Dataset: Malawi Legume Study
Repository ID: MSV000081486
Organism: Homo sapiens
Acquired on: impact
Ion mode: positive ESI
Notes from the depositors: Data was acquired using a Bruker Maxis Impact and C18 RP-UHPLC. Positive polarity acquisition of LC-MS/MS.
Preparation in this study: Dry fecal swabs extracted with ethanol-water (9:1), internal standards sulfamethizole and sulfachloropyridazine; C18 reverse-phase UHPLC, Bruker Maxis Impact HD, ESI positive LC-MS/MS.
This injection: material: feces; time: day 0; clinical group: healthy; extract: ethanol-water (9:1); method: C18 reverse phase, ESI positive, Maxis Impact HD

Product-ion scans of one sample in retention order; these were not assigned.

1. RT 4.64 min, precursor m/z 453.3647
m/z 451.741 h 23; m/z 451.296 h 12; m/z 437.336 h 14; m/z 418.347 h 34; m/z 417.335 h 28; m/z 400.325 h 48; m/z 399.328 h 100; m/z 381.325 h 30; m/z 363.307 h 15; m/z 255.210 h 19; m/z 239.181 h 16; m/z 173.130 h 11; m/z 140.068 h 22; m/z 133.103 h 15

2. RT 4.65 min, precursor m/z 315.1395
m/z 303.160 h 6; m/z 302.160 h 10; m/z 301.157 h 10; m/z 241.062 h 7; m/z 240.057 h 21; m/z 228.055 h 8; m/z 222.045 h 14; m/z 196.074 h 7; m/z 180.102 h 50; m/z 178.057 h 8; m/z 150.064 h 8; m/z 149.061 h 100; m/z 109.100 h 7; m/z 105.035 h 10

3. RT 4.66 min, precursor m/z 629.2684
m/z 629.268 h 100; m/z 491.331 h 11; m/z 451.336 h 11; m/z 400.124 h 13; m/z 365.140 h 14; m/z 365.114 h 12; m/z 357.275 h 14; m/z 348.136 h 11; m/z 347.129 h 13; m/z 345.119 h 19; m/z 254.074 h 11; m/z 180.105 h 28; m/z 178.056 h 17; m/z 122.060 h 15

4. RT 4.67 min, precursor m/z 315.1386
m/z 303.171 h 15; m/z 301.153 h 18; m/z 258.065 h 8; m/z 240.055 h 16; m/z 204.038 h 7; m/z 196.069 h 11; m/z 188.982 h 6; m/z 180.102 h 56; m/z 150.065 h 15; m/z 149.061 h 100; m/z 134.100 h 6; m/z 122.062 h 14; m/z 105.035 h 18; m/z 85.028 h 6

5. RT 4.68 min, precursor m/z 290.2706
m/z 290.273 h 100; m/z 254.962 h 9; m/z 243.249 h 9; m/z 242.250 h 26; m/z 237.177 h 9; m/z 229.085 h 16; m/z 206.884 h 7; m/z 192.111 h 9; m/z 176.991 h 9; m/z 158.927 h 10; m/z 146.059 h 11; m/z 137.106 h 10; m/z 105.036 h 7; m/z 85.104 h 7

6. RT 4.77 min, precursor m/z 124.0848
m/z 124.088 h 100; m/z 112.930 h 3; m/z 90.949 h 6; m/z 84.060 h 4; m/z 83.062 h 6

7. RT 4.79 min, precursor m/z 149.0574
m/z 149.060 h 100; m/z 117.000 h 8; m/z 106.038 h 8; m/z 105.035 h 31; m/z 97.991 h 9; m/z 84.961 h 6

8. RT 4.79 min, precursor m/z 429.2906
m/z 414.299 h 100; m/z 387.179 h 53; m/z 297.995 h 68; m/z 283.246 h 59; m/z 273.224 h 60; m/z 251.185 h 60; m/z 223.004 h 51; m/z 185.105 h 49; m/z 183.189 h 75; m/z 133.066 h 70; m/z 124.024 h 62; m/z 116.003 h 49; m/z 85.031 h 64; m/z 84.962 h 57

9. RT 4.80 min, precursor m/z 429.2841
m/z 429.285 h 100; m/z 406.047 h 7; m/z 395.339 h 7; m/z 387.238 h 7; m/z 382.008 h 6; m/z 363.887 h 7; m/z 315.144 h 7; m/z 257.002 h 6; m/z 200.143 h 6; m/z 177.133 h 6; m/z 161.133 h 6; m/z 148.874 h 8; m/z 117.076 h 8; m/z 79.055 h 6

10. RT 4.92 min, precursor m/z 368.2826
m/z 368.283 h 100; m/z 321.924 h 13; m/z 303.190 h 10; m/z 303.161 h 12; m/z 303.101 h 11; m/z 237.289 h 12; m/z 195.104 h 15; m/z 157.010 h 11; m/z 147.112 h 9; m/z 133.099 h 10; m/z 123.078 h 10; m/z 120.078 h 10; m/z 95.081 h 9; m/z 85.030 h 9

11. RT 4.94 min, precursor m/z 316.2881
m/z 282.220 h 5; m/z 281.267 h 6; m/z 272.075 h 4; m/z 263.248 h 5; m/z 263.235 h 4; m/z 229.826 h 4; m/z 161.138 h 6; m/z 150.064 h 16; m/z 149.060 h 100; m/z 136.929 h 5; m/z 121.089 h 6; m/z 116.069 h 4; m/z 105.036 h 11; m/z 83.087 h 5

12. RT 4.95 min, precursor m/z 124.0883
m/z 124.087 h 100; m/z 83.060 h 5

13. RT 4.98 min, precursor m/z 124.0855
m/z 124.088 h 100; m/z 107.065 h 4; m/z 97.064 h 2; m/z 84.959 h 8; m/z 81.059 h 5

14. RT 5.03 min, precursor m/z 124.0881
m/z 124.088 h 100; m/z 97.526 h 6

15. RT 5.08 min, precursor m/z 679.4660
m/z 679.468 h 100; m/z 676.349 h 4; m/z 621.939 h 5; m/z 614.244 h 4; m/z 578.015 h 4; m/z 554.591 h 4; m/z 542.978 h 4; m/z 538.525 h 4; m/z 498.202 h 6; m/z 366.132 h 4; m/z 365.134 h 10; m/z 364.252 h 4; m/z 337.110 h 5; m/z 154.019 h 4

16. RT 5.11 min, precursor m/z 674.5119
m/z 674.503 h 100; m/z 658.483 h 17; m/z 657.475 h 29; m/z 630.859 h 14; m/z 578.198 h 14; m/z 465.337 h 14; m/z 444.119 h 17; m/z 420.898 h 13; m/z 338.116 h 14; m/z 328.910 h 13; m/z 290.995 h 15; m/z 175.135 h 37; m/z 148.059 h 17; m/z 117.093 h 43

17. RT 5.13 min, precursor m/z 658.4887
m/z 651.289 h 8; m/z 349.242 h 15; m/z 344.187 h 8; m/z 299.136 h 11; m/z 294.986 h 7; m/z 292.159 h 9; m/z 275.118 h 8; m/z 251.042 h 7; m/z 234.180 h 15; m/z 233.178 h 31; m/z 175.135 h 55; m/z 129.103 h 7; m/z 117.091 h 100; m/z 102.081 h 7

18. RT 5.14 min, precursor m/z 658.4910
m/z 655.360 h 6; m/z 536.268 h 7; m/z 362.407 h 7; m/z 357.296 h 5; m/z 299.140 h 11; m/z 292.225 h 6; m/z 233.179 h 41; m/z 176.142 h 7; m/z 175.137 h 47; m/z 175.115 h 8; m/z 118.094 h 6; m/z 117.092 h 100; m/z 117.068 h 6; m/z 115.075 h 6

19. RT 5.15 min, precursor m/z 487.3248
m/z 487.326 h 100; m/z 471.281 h 10; m/z 456.035 h 9; m/z 449.325 h 9; m/z 434.013 h 9; m/z 426.296 h 9; m/z 291.088 h 11; m/z 282.162 h 11; m/z 219.135 h 9; m/z 203.184 h 10; m/z 170.981 h 9; m/z 145.102 h 10; m/z 107.077 h 9; m/z 90.976 h 9

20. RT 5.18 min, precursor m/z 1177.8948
m/z 787.608 h 5; m/z 786.604 h 16; m/z 785.600 h 30; m/z 375.293 h 10; m/z 359.290 h 3; m/z 358.286 h 26; m/z 357.282 h 100; m/z 339.272 h 3

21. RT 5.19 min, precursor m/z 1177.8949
m/z 787.605 h 5; m/z 786.604 h 16; m/z 785.602 h 31; m/z 375.292 h 11; m/z 358.286 h 25; m/z 357.282 h 100

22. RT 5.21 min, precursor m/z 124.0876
m/z 124.088 h 100; m/z 108.067 h 3; m/z 107.067 h 5; m/z 83.063 h 5

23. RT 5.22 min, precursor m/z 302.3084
m/z 302.309 h 100; m/z 287.195 h 6; m/z 284.298 h 10; m/z 267.896 h 6; m/z 266.260 h 7; m/z 262.992 h 6; m/z 240.127 h 7; m/z 216.109 h 6; m/z 191.186 h 6; m/z 173.096 h 6; m/z 161.137 h 8; m/z 155.066 h 6; m/z 97.076 h 7; m/z 88.077 h 6

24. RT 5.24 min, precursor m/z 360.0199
m/z 358.281 h 100; m/z 340.269 h 12; m/z 260.104 h 15; m/z 257.192 h 10; m/z 211.153 h 9; m/z 203.180 h 13; m/z 187.145 h 10; m/z 175.157 h 18; m/z 163.078 h 22; m/z 162.135 h 10; m/z 161.134 h 11; m/z 135.119 h 16; m/z 127.079 h 9; m/z 83.058 h 11

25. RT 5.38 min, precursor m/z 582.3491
m/z 568.256 h 15; m/z 553.254 h 10; m/z 373.278 h 13; m/z 355.270 h 28; m/z 323.068 h 11; m/z 225.105 h 15; m/z 200.153 h 13; m/z 193.067 h 18; m/z 192.066 h 100; m/z 174.056 h 20; m/z 162.079 h 17; m/z 153.110 h 11; m/z 146.064 h 43; m/z 142.053 h 13

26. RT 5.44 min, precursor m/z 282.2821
m/z 282.280 h 100; m/z 252.272 h 11; m/z 246.992 h 9; m/z 242.150 h 9; m/z 241.216 h 8; m/z 227.976 h 10; m/z 220.996 h 7; m/z 219.937 h 8; m/z 207.182 h 9; m/z 173.082 h 6; m/z 165.090 h 7; m/z 157.104 h 8; m/z 136.933 h 8; m/z 81.070 h 9

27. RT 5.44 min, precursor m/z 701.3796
m/z 701.372 h 100; m/z 698.011 h 8; m/z 632.814 h 8; m/z 620.612 h 9; m/z 604.657 h 15; m/z 541.352 h 8; m/z 539.326 h 8; m/z 529.072 h 10; m/z 408.070 h 8; m/z 277.092 h 11; m/z 185.009 h 7; m/z 184.073 h 8; m/z 173.131 h 7; m/z 79.056 h 7

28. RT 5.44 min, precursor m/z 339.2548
m/z 339.253 h 19; m/z 337.106 h 100; m/z 299.199 h 3

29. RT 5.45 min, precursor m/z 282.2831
m/z 282.286 h 100; m/z 266.048 h 7; m/z 264.271 h 12; m/z 258.132 h 12; m/z 252.260 h 9; m/z 218.151 h 11; m/z 205.128 h 7; m/z 190.965 h 8; m/z 155.108 h 8; m/z 135.115 h 7; m/z 125.086 h 6; m/z 107.088 h 8; m/z 83.084 h 6; m/z 81.071 h 12

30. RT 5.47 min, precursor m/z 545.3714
m/z 545.370 h 100; m/z 542.293 h 14; m/z 521.319 h 13; m/z 512.267 h 9; m/z 471.696 h 10; m/z 437.188 h 11; m/z 423.235 h 11; m/z 400.166 h 14; m/z 337.108 h 20; m/z 332.203 h 10; m/z 317.169 h 9; m/z 233.168 h 10; m/z 216.140 h 11; m/z 154.944 h 10

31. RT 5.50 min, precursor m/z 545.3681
m/z 545.373 h 100; m/z 543.314 h 13; m/z 511.114 h 6; m/z 503.331 h 8; m/z 494.029 h 8; m/z 489.367 h 7; m/z 309.172 h 7; m/z 303.266 h 7; m/z 192.958 h 7; m/z 190.097 h 7; m/z 181.085 h 8; m/z 162.113 h 19; m/z 146.061 h 6; m/z 140.069 h 6

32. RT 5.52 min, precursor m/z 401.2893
m/z 401.290 h 100; m/z 399.318 h 24; m/z 399.198 h 10; m/z 385.315 h 10; m/z 383.333 h 12; m/z 383.298 h 11; m/z 366.308 h 13; m/z 354.339 h 6; m/z 332.906 h 6; m/z 292.123 h 9; m/z 268.963 h 7; m/z 159.117 h 6; m/z 136.125 h 8; m/z 95.088 h 7

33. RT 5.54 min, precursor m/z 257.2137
m/z 257.211 h 100; m/z 239.150 h 11; m/z 231.151 h 10; m/z 217.122 h 11; m/z 205.078 h 8; m/z 183.177 h 7; m/z 162.112 h 9; m/z 155.100 h 9; m/z 126.029 h 10; m/z 100.111 h 7; m/z 85.102 h 9; m/z 85.032 h 11; m/z 81.115 h 8; m/z 81.103 h 8

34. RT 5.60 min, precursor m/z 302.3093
m/z 302.308 h 15; m/z 284.295 h 21; m/z 283.283 h 55; m/z 282.283 h 100; m/z 266.277 h 7; m/z 264.267 h 11; m/z 254.281 h 10; m/z 252.274 h 15; m/z 227.100 h 9; m/z 147.898 h 6; m/z 123.082 h 5; m/z 123.042 h 5; m/z 109.101 h 8; m/z 79.044 h 6

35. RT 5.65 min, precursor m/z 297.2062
m/z 297.208 h 100; m/z 295.696 h 7; m/z 295.226 h 28; m/z 293.177 h 8; m/z 282.284 h 53; m/z 256.241 h 8; m/z 255.228 h 14; m/z 252.273 h 10; m/z 203.142 h 7; m/z 167.094 h 7; m/z 141.073 h 7; m/z 130.057 h 9; m/z 123.083 h 7; m/z 97.107 h 7

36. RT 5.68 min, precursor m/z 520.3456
m/z 520.346 h 43; m/z 445.086 h 4; m/z 270.203 h 4; m/z 265.027 h 5; m/z 263.982 h 3; m/z 235.965 h 3; m/z 186.067 h 4; m/z 185.076 h 4; m/z 184.074 h 100; m/z 177.061 h 4; m/z 174.938 h 4; m/z 124.996 h 6; m/z 107.089 h 5; m/z 105.114 h 5

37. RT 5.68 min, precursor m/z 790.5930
m/z 790.594 h 100; m/z 691.388 h 21; m/z 679.460 h 16; m/z 593.238 h 16; m/z 448.018 h 16; m/z 378.304 h 14; m/z 300.067 h 23; m/z 299.282 h 14; m/z 213.171 h 20; m/z 184.074 h 22; m/z 175.133 h 33; m/z 168.039 h 16; m/z 158.964 h 21; m/z 117.091 h 19

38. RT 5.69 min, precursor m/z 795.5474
m/z 795.545 h 100; m/z 792.574 h 3; m/z 723.089 h 3; m/z 649.154 h 3; m/z 648.448 h 3; m/z 577.222 h 3; m/z 429.202 h 3; m/z 345.201 h 3; m/z 337.112 h 4; m/z 244.082 h 3; m/z 176.141 h 2; m/z 168.077 h 3; m/z 118.114 h 4; m/z 104.109 h 4

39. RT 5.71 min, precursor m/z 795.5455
m/z 795.553 h 100; m/z 791.584 h 6; m/z 737.845 h 7; m/z 621.819 h 5; m/z 576.817 h 7; m/z 538.519 h 6; m/z 409.257 h 4; m/z 274.122 h 5; m/z 263.102 h 5; m/z 213.126 h 5; m/z 213.042 h 5; m/z 136.079 h 5; m/z 118.099 h 4; m/z 117.094 h 4

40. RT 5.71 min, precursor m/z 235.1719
m/z 235.171 h 100; m/z 226.968 h 5; m/z 218.038 h 5; m/z 213.005 h 7; m/z 207.185 h 6; m/z 194.131 h 5; m/z 180.110 h 6; m/z 179.110 h 19; m/z 172.993 h 5; m/z 169.041 h 7; m/z 159.005 h 5; m/z 129.081 h 8

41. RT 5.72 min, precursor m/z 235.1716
m/z 235.171 h 100; m/z 218.173 h 5; m/z 213.013 h 4; m/z 202.140 h 4; m/z 195.030 h 5; m/z 179.105 h 11; m/z 166.104 h 4; m/z 155.981 h 7; m/z 154.974 h 5; m/z 121.064 h 5; m/z 116.082 h 4; m/z 115.040 h 3

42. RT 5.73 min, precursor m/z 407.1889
m/z 407.186 h 100; m/z 387.179 h 6; m/z 383.170 h 6; m/z 382.985 h 9; m/z 345.976 h 6; m/z 236.235 h 6; m/z 232.109 h 7; m/z 200.051 h 8; m/z 191.025 h 6; m/z 160.993 h 5; m/z 148.061 h 7; m/z 131.033 h 10; m/z 107.971 h 8; m/z 79.057 h 9

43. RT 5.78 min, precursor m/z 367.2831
m/z 367.286 h 100; m/z 365.140 h 42; m/z 365.076 h 5; m/z 349.299 h 5; m/z 349.210 h 5; m/z 327.171 h 5; m/z 296.153 h 5; m/z 265.112 h 5; m/z 252.000 h 7; m/z 194.990 h 5; m/z 157.105 h 5; m/z 123.040 h 5; m/z 86.097 h 5; m/z 85.031 h 5

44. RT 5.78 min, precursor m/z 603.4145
m/z 603.415 h 100; m/z 598.310 h 7; m/z 578.526 h 6; m/z 574.164 h 6; m/z 561.368 h 9; m/z 557.286 h 9; m/z 508.544 h 6; m/z 341.313 h 8; m/z 218.058 h 6; m/z 195.956 h 6; m/z 184.078 h 9; m/z 139.111 h 9; m/z 137.134 h 6; m/z 133.968 h 5

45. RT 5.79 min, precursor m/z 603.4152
m/z 603.407 h 100; m/z 601.073 h 14; m/z 600.388 h 13; m/z 576.098 h 9; m/z 570.511 h 9; m/z 502.794 h 10; m/z 471.259 h 9; m/z 465.028 h 9; m/z 383.191 h 9; m/z 356.017 h 12; m/z 321.245 h 11; m/z 298.966 h 10; m/z 213.970 h 9; m/z 121.101 h 9

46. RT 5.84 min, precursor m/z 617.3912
m/z 617.392 h 100; m/z 558.022 h 6; m/z 540.008 h 15; m/z 525.337 h 8; m/z 475.990 h 5; m/z 393.974 h 6; m/z 351.963 h 5; m/z 331.952 h 5; m/z 329.960 h 11; m/z 286.071 h 5; m/z 277.093 h 8; m/z 274.932 h 6; m/z 267.943 h 7; m/z 247.934 h 7

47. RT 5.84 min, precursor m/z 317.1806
m/z 271.164 h 11; m/z 185.046 h 11; m/z 184.052 h 48; m/z 167.028 h 8; m/z 161.135 h 7; m/z 156.037 h 13; m/z 150.065 h 7; m/z 149.061 h 100; m/z 149.020 h 6; m/z 148.025 h 7; m/z 147.036 h 8; m/z 142.066 h 8; m/z 132.032 h 7; m/z 131.006 h 16

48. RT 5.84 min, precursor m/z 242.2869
m/z 242.287 h 100; m/z 240.108 h 6; m/z 236.104 h 8; m/z 226.176 h 11; m/z 207.142 h 6; m/z 205.161 h 10; m/z 204.772 h 6; m/z 200.122 h 7; m/z 176.986 h 7; m/z 157.028 h 10; m/z 140.013 h 7; m/z 138.008 h 5; m/z 133.066 h 7; m/z 112.988 h 8

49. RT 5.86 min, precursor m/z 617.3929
m/z 617.391 h 100; m/z 558.020 h 18; m/z 540.013 h 32; m/z 477.997 h 15; m/z 475.998 h 20; m/z 413.984 h 13; m/z 393.979 h 17; m/z 331.954 h 13; m/z 287.953 h 13; m/z 267.945 h 19; m/z 247.933 h 15; m/z 245.934 h 20; m/z 243.942 h 13; m/z 227.930 h 16

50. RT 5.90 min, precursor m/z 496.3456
m/z 496.349 h 28; m/z 494.335 h 5; m/z 481.371 h 5; m/z 429.750 h 6; m/z 338.854 h 4; m/z 333.146 h 4; m/z 313.283 h 16; m/z 253.102 h 4; m/z 229.051 h 6; m/z 184.074 h 100; m/z 125.006 h 8; m/z 124.943 h 5; m/z 106.040 h 5; m/z 104.108 h 4

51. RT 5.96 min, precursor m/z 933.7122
m/z 637.469 h 11; m/z 636.464 h 45; m/z 635.462 h 95; m/z 374.234 h 4; m/z 373.229 h 11; m/z 356.222 h 19; m/z 355.219 h 100; m/z 343.226 h 19; m/z 338.212 h 6; m/z 337.209 h 54; m/z 319.197 h 8; m/z 261.103 h 12; m/z 243.090 h 7; m/z 225.080 h 4

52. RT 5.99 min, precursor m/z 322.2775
m/z 322.276 h 100; m/z 320.259 h 13; m/z 305.258 h 14; m/z 304.273 h 16; m/z 277.234 h 16; m/z 263.234 h 25; m/z 261.223 h 26; m/z 197.154 h 12; m/z 172.140 h 14; m/z 137.133 h 16; m/z 121.105 h 21; m/z 95.086 h 14; m/z 93.068 h 15; m/z 81.071 h 13

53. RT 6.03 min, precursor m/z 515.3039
m/z 513.367 h 89; m/z 513.250 h 41; m/z 512.328 h 100; m/z 487.871 h 44; m/z 471.029 h 47; m/z 459.249 h 42; m/z 408.179 h 52; m/z 389.170 h 44; m/z 328.309 h 50; m/z 313.278 h 80; m/z 258.145 h 55; m/z 184.060 h 86; m/z 146.980 h 41; m/z 123.109 h 58

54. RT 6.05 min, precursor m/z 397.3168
m/z 397.318 h 100; m/z 359.154 h 21; m/z 356.225 h 22; m/z 355.220 h 33; m/z 355.078 h 21; m/z 339.257 h 23; m/z 330.015 h 20; m/z 275.203 h 29; m/z 243.186 h 21; m/z 161.138 h 40; m/z 118.920 h 20; m/z 113.058 h 21; m/z 85.103 h 21; m/z 85.030 h 42

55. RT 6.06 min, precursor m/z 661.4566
m/z 661.455 h 100; m/z 624.387 h 10; m/z 619.406 h 10; m/z 523.574 h 7; m/z 384.197 h 6; m/z 368.978 h 7; m/z 309.169 h 7; m/z 299.140 h 7; m/z 282.809 h 6; m/z 266.044 h 6; m/z 231.157 h 9; m/z 229.159 h 8; m/z 190.997 h 7; m/z 149.098 h 8

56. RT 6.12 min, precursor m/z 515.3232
m/z 515.322 h 100; m/z 513.811 h 7; m/z 513.314 h 2; m/z 478.329 h 2; m/z 460.255 h 9; m/z 459.254 h 50; m/z 357.139 h 3; m/z 314.281 h 4; m/z 313.278 h 9; m/z 162.947 h 3; m/z 146.984 h 8; m/z 121.106 h 2; m/z 104.108 h 26; m/z 86.098 h 3

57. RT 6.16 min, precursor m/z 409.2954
m/z 409.299 h 100; m/z 407.289 h 18; m/z 384.849 h 8; m/z 357.652 h 9; m/z 347.193 h 8; m/z 308.161 h 11; m/z 286.941 h 9; m/z 213.112 h 9; m/z 185.046 h 9; m/z 173.061 h 11; m/z 151.079 h 8; m/z 136.934 h 10; m/z 85.104 h 18; m/z 84.081 h 27

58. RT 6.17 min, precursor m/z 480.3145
m/z 480.315 h 57; m/z 478.349 h 8; m/z 462.313 h 20; m/z 367.350 h 12; m/z 340.297 h 25; m/z 339.293 h 100; m/z 273.991 h 8; m/z 216.070 h 10; m/z 211.156 h 8; m/z 194.949 h 8; m/z 155.014 h 8; m/z 140.068 h 11; m/z 133.089 h 11; m/z 95.081 h 9

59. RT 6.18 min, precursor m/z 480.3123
m/z 480.317 h 77; m/z 478.336 h 10; m/z 478.297 h 7; m/z 477.830 h 6; m/z 464.181 h 6; m/z 462.296 h 36; m/z 419.265 h 11; m/z 340.294 h 28; m/z 339.295 h 100; m/z 338.264 h 6; m/z 336.337 h 6; m/z 308.302 h 7; m/z 216.070 h 11; m/z 124.048 h 6

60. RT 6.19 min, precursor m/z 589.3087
m/z 589.304 h 18; m/z 587.295 h 8; m/z 519.327 h 20; m/z 518.324 h 15; m/z 464.219 h 18; m/z 460.253 h 5; m/z 304.168 h 6; m/z 303.172 h 26; m/z 301.160 h 5; m/z 300.142 h 10; m/z 299.142 h 100; m/z 181.103 h 6; m/z 180.102 h 33; m/z 104.112 h 9
